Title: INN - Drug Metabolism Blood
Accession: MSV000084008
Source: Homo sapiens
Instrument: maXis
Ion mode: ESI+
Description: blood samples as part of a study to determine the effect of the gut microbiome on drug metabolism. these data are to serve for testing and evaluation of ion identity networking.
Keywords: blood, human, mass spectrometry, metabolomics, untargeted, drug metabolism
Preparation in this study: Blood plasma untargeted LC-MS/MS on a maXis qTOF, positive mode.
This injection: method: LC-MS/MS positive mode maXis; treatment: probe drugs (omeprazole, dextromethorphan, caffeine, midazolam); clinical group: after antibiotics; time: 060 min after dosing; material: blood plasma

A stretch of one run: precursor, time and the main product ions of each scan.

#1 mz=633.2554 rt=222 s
mz,rel_int
633.258,999
299.142,381
427.150,181
286.138,81
627.821,79
300.145,73
273.113,68
430.170,68
249.194,58
183.148,55
416.796,54
319.136,52
327.132,52
281.131,51
439.277,50
216.958,49
327.070,49
296.904,47
386.222,45
586.654,45
247.113,44
205.092,42
317.117,42
384.166,42
162.059,41
162.099,41
164.108,41
311.099,41
137.078,40
159.091,40
236.931,40
347.114,40
493.249,40
526.514,40
429.164,39
285.135,38

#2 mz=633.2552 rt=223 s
mz,rel_int
633.252,999
299.146,281
319.759,145
206.103,138
371.205,129
213.095,114
192.077,109
322.701,107
360.902,97
337.173,95
516.250,95
86.095,92
425.137,90
144.948,87
274.126,87
515.250,87
530.574,87
247.101,85
263.012,80
381.135,80
425.346,80
252.088,78
441.188,78
250.122,75
453.260,75
299.104,73
300.146,73
459.215,73
485.812,73
581.248,73
611.264,73
631.156,73
136.076,70
229.094,68
555.128,65
570.149,63

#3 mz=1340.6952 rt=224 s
mz,rel_int
416.212,999
1337.752,835
1338.070,606
1337.674,476
1337.917,446
1330.646,416
1329.451,389
1337.543,389
1334.001,351
1337.453,342
1337.989,326
684.859,289
1337.312,289
1325.323,282
1338.763,282
1337.841,270
1332.665,268
1336.333,264
1333.624,259
1337.083,257
1235.343,247
1327.214,245
1338.192,238
1215.824,236
1297.972,229
1336.513,222
1331.494,208
1338.540,206
1325.943,204

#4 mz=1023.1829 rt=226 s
mz,rel_int
416.217,999
147.077,904
120.081,887
288.158,403
86.096,395
136.075,376
248.126,366
702.351,356
417.220,346
249.130,214
538.274,183
1017.623,179
646.338,177
427.206,175
517.260,175
918.585,175
129.069,169
148.081,169
1020.328,169
815.442,167
230.117,165
141.103,159
204.087,155
703.354,153
1014.871,153
1021.256,153
896.066,151
984.280,151
1000.358,147
922.991,142

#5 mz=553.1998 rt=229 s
mz,rel_int
553.207,999
377.176,241
363.703,149
454.292,137
326.000,111
360.916,109
405.021,109
173.133,90
182.995,90
533.183,87
441.914,85
448.964,83
142.940,80
459.186,80
89.047,78
214.889,78
371.974,71
494.290,71
384.189,68
462.178,68
401.799,66
230.000,64
251.049,64
503.092,64
443.123,61
249.927,59
257.958,59
379.169,54
217.063,52
413.196,50
508.180,50
505.182,42
511.351,40
551.280,40

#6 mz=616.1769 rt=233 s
mz,rel_int
616.175,999
557.165,112
558.162,71
498.149,61
614.180,51
499.153,41
287.946,26
583.267,25
269.940,24
559.163,20
427.154,19
102.068,18
555.175,18
191.959,17
228.906,16
300.858,16
571.267,16
164.933,16
351.955,16
512.070,16
579.241,16
480.835,15
252.814,15
367.976,15
331.954,14
586.267,14
540.006,14
365.314,13
488.825,13
556.050,13
591.251,13
478.975,13
584.264,13
600.242,13
224.946,13
285.945,13

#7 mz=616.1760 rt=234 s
mz,rel_int
616.178,999
557.163,117
614.184,64
558.165,53
498.146,50
499.152,31
555.164,19
497.143,10
500.163,8
540.012,8
559.180,8
581.242,7
525.022,7
496.205,6
84.886,6
486.862,6

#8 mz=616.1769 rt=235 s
mz,rel_int
616.177,999
557.164,176
498.150,103
558.168,75
614.184,68
499.152,29
555.166,19
559.167,19
543.147,9
500.155,8
556.167,8
497.134,7
539.998,7
413.973,6
544.131,6

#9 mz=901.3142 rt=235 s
mz,rel_int
616.174,999
617.181,409
618.170,107
886.852,56
557.160,55
897.636,55
614.188,51
140.070,51
159.100,51
763.403,47
832.560,46
897.193,45
619.183,42
773.566,42
170.063,41
710.373,40
625.316,39
880.143,39
616.083,38
694.389,38
784.264,38
755.412,35
259.151,34
644.048,34
238.144,33
615.213,33
173.128,32
110.072,31
247.133,31
366.146,31
802.486,31
130.109,30
227.167,30

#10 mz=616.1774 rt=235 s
mz,rel_int
616.177,999
557.164,165
558.167,71
498.150,65
614.182,54
499.150,20
555.167,6
496.155,6
483.131,5

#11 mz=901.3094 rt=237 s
mz,rel_int
616.173,999
617.188,485
870.581,253
558.166,235
557.163,200
120.082,195
614.180,195
892.293,195
86.096,180
204.083,171
755.718,163
416.225,148
802.303,148
901.309,145
895.087,136
839.185,134
875.947,134
480.255,131
676.854,128
864.836,122
897.594,122
686.895,119
477.253,116
813.448,113
596.832,110
614.759,107
881.391,107
246.085,105
294.163,105
339.101,105
778.098,105
205.137,102
796.315,99

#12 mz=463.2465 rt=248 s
mz,rel_int
287.204,999
191.107,410
205.123,277
231.137,168
445.225,157
288.200,130
237.094,104
283.164,104
410.171,104
219.136,99
384.949,96
285.181,93
436.828,93
428.737,91
425.296,88
217.119,83
323.157,80
452.513,64
393.230,61
423.988,53
192.114,51
386.139,51
304.923,48
246.250,43

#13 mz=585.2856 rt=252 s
mz,rel_int
299.139,999
583.260,349
297.128,209
167.092,80
301.895,73
393.210,69
234.914,66
472.394,64
482.236,62
583.009,60
381.210,57
526.163,57
298.775,55
329.262,55
292.934,52
218.081,50
381.278,48
388.193,48
299.030,47
488.261,45
431.281,43
499.799,43
515.269,41
254.117,40
365.824,40
446.170,40
467.198,35
555.261,35
372.862,33
583.066,33
240.959,31
565.054,31
374.994,28

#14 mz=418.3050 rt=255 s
mz,rel_int
418.311,999
108.050,102
199.094,99
239.928,96
374.752,93
409.240,93
317.121,90
330.105,90
416.285,87
196.861,79
323.239,79
357.208,73
292.118,71
333.868,71
173.079,68
218.918,68
341.703,65
198.892,62
345.277,54
358.848,54
304.041,48
363.298,48

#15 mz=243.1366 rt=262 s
mz,rel_int
226.942,999
226.179,974
162.059,874
229.991,874
218.868,799
220.907,799
162.944,674
224.208,674
192.907,425
201.156,425

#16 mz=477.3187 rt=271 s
mz,rel_int
477.319,999
475.300,161
187.153,128
287.134,128
118.969,122
387.185,113
319.116,110
232.891,107
322.002,107
124.075,100
274.839,97
458.235,97
231.013,91
348.999,91
250.803,88
325.231,88
334.209,88
399.342,88
413.799,88
359.291,85
258.834,82
462.289,82
419.228,79
460.319,79
367.161,76
409.826,70
345.178,67
165.089,61
329.072,58
461.326,49

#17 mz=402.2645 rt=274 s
mz,rel_int
402.267,999
356.258,303
387.012,212
357.256,119
369.018,110
400.118,93
367.999,91
158.096,89
355.671,89
287.188,87
159.105,82
338.795,82
159.072,80
288.197,78
289.203,78
348.985,78
371.215,76
358.257,71
379.004,71
118.961,69
152.013,65
341.218,65
337.241,63
133.979,61
291.360,61
159.972,54
287.125,54
214.917,52
318.099,48
400.043,48
400.369,45
227.864,43
333.953,43
339.203,43
219.045,35

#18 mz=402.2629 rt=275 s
mz,rel_int
402.263,999
356.257,170
160.108,147
367.998,144
159.102,130
360.067,130
141.128,121
353.310,118
362.373,113
378.003,113
116.936,107
320.976,107
400.260,101
192.035,95
319.897,95
141.011,92
117.960,87
283.264,87
304.797,87
357.984,87
400.381,72
284.273,69
329.195,69
359.184,69
198.131,66
231.946,66
340.975,66
383.298,66
343.273,64
374.234,64
298.179,61
287.185,46
387.999,46

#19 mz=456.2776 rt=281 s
mz,rel_int
456.277,999
410.273,412
411.279,200
377.329,133
258.821,121
405.476,112
333.896,109
163.146,106
348.796,97
269.192,91
342.204,91
282.151,85
247.237,82
426.700,82
437.263,82
406.781,79
420.862,79
404.969,76
454.234,76
242.948,73
311.183,73
412.008,73
196.998,70
281.256,70
314.170,70
287.163,67
328.194,67
339.180,64
384.177,54

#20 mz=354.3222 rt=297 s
mz,rel_int
331.304,999
354.321,388
313.294,243
332.300,145
115.964,131
100.954,120
314.276,115
89.041,109
145.105,106
131.094,104
230.141,104
161.136,101
97.099,96
119.084,90
226.958,90
99.060,82
95.009,79
141.108,79
151.148,79
189.061,79
309.240,79
251.231,71
257.117,68
111.121,65
293.246,60
311.283,60
333.289,60
296.276,55
312.165,55
339.277,55
319.272,52
295.292,46

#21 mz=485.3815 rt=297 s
mz,rel_int
333.307,999
429.349,941
483.308,811
441.339,738
467.382,724
297.243,681
179.150,666
453.326,666
174.988,652
218.913,637
438.295,579
197.128,565
462.016,565
325.286,536
402.210,536
184.891,521
253.214,492
268.921,492
281.256,492
413.353,492
331.257,463
166.130,449
277.251,449
288.178,449
175.149,434
353.281,434
393.251,434
469.385,434
109.100,420
211.144,420
234.084,420
263.234,420
287.273,420
377.294,420
406.279,420
209.082,405

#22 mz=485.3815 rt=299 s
mz,rel_int
413.345,999
467.370,987
431.362,801
339.197,778
342.212,720
292.237,627
322.299,627
273.262,616
432.352,604
151.114,546
335.270,546
483.364,523
351.249,511
123.118,500
188.915,500
309.256,488
448.334,488
465.384,476
281.250,465
302.120,465
333.273,453
347.255,453
365.267,453
95.087,441
121.107,441
171.143,430
414.354,430
468.386,430
279.227,418
401.239,418
85.101,406
375.239,406
385.241,406
205.122,395
348.258,395
438.309,395

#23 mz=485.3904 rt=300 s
mz,rel_int
431.359,999
465.350,659
263.239,608
281.252,597
467.368,577
482.352,515
430.346,505
305.248,484
338.323,484
177.164,474
389.342,474
97.099,433
292.264,433
483.311,433
467.289,422
414.365,412
413.336,402
329.241,392
403.349,392
83.083,381
119.087,381
155.800,381
189.164,381
297.229,381
399.225,381
175.111,371
246.951,371
341.258,371
343.235,371
433.247,371
136.035,361
264.244,350
468.372,350
163.150,340
167.146,340
393.315,340

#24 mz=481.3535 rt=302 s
mz,rel_int
481.353,999
339.250,185
299.261,145
479.373,144
423.353,118
479.334,114
328.883,85
237.116,83
337.238,82
301.955,72
446.147,70
415.356,65
429.329,65
447.361,65
442.348,64
135.044,60
153.091,59
155.144,57
345.107,57
154.960,54
287.139,54
465.291,54
478.371,52
210.116,49
217.014,49
432.356,49
463.360,49
162.910,47
385.969,47
437.260,47
440.241,47
219.182,46
167.107,44
234.258,44
432.288,42
435.780,42

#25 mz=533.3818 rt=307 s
mz,rel_int
531.368,999
533.381,640
519.407,210
383.299,197
499.370,153
331.934,119
497.325,102
389.353,100
465.368,99
229.157,95
187.145,93
312.241,91
339.266,91
103.046,87
185.101,86
109.063,80
291.236,78
355.264,73
377.268,73
381.292,71
217.195,69
235.173,67
199.004,65
276.203,65
291.167,65
294.246,65
401.305,65
405.238,63
137.137,61
216.149,61
264.173,61
446.281,61
495.309,61
361.236,60
189.157,58
416.322,58

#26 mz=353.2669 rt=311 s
mz,rel_int
353.272,999
331.303,684
332.302,268
351.224,185
131.092,182
313.297,169
83.087,158
338.336,144
109.101,135
311.149,124
329.160,112
338.363,110
265.254,103
336.305,103
117.074,95
313.137,95
333.830,95
81.072,92
237.186,90
312.156,90
315.281,88
76.989,85
266.993,85
99.062,79
335.381,79
351.307,77
79.020,74
155.104,74
331.103,74
209.059,72
214.957,72
229.052,72
317.335,72
330.141,72
271.250,70
197.061,67

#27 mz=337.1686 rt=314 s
mz,rel_int
337.167,999
185.009,403
189.006,308
203.021,265
227.039,191
239.053,178
225.043,150
167.039,128
235.102,123
226.056,122
174.994,120
170.995,117
184.987,115
213.048,112
199.026,109
223.101,100
169.015,97
335.147,95
172.001,92
153.020,87
152.107,76
190.998,76
205.020,74
158.979,72
204.978,72
255.059,72
233.092,71
253.075,71
84.053,67
156.010,67
185.979,67
207.023,67
211.040,66
185.051,63
193.049,63
154.984,61

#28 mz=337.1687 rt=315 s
mz,rel_int
337.169,999
189.007,204
225.042,158
170.995,148
185.013,125
239.059,120
191.004,85
174.989,83
167.036,78
335.149,78
172.991,73
185.048,73
199.025,71
195.068,69
227.038,69
203.017,65
181.051,53
207.048,51
217.038,51
241.055,51
213.018,51
253.071,49
165.020,47
215.021,47
213.041,45
267.090,45
153.023,42
193.028,42
211.023,42
184.985,40
183.002,38
197.013,38
207.071,35
238.052,35
152.996,35
169.028,35

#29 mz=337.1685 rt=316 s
mz,rel_int
337.170,999
239.057,177
189.003,169
185.013,153
170.995,145
227.035,135
335.150,130
187.009,120
201.005,119
223.029,117
211.026,114
226.047,114
225.042,113
181.055,108
213.041,98
253.069,97
140.987,96
167.034,96
229.038,93
197.011,92
199.025,92
227.061,91
179.009,80
203.022,79
204.028,76
155.003,74
185.048,74
156.982,71
224.115,71
167.015,70
195.045,70
174.992,69
195.069,67
177.996,61
184.050,60
199.003,59

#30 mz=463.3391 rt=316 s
mz,rel_int
463.341,999
183.101,421
303.230,160
429.340,120
293.249,92
401.336,89
295.228,87
461.319,86
239.165,85
184.105,81
461.357,81
275.202,79
209.119,71
317.252,68
109.101,67
215.144,52
159.089,51
389.333,48
249.216,47
123.117,45
173.009,45
285.215,45
461.230,45
137.130,43
287.272,43
240.945,41
333.204,41
245.223,40
247.167,40
329.229,40
240.165,39
454.354,39
121.065,37
186.946,37
95.087,35
152.118,35
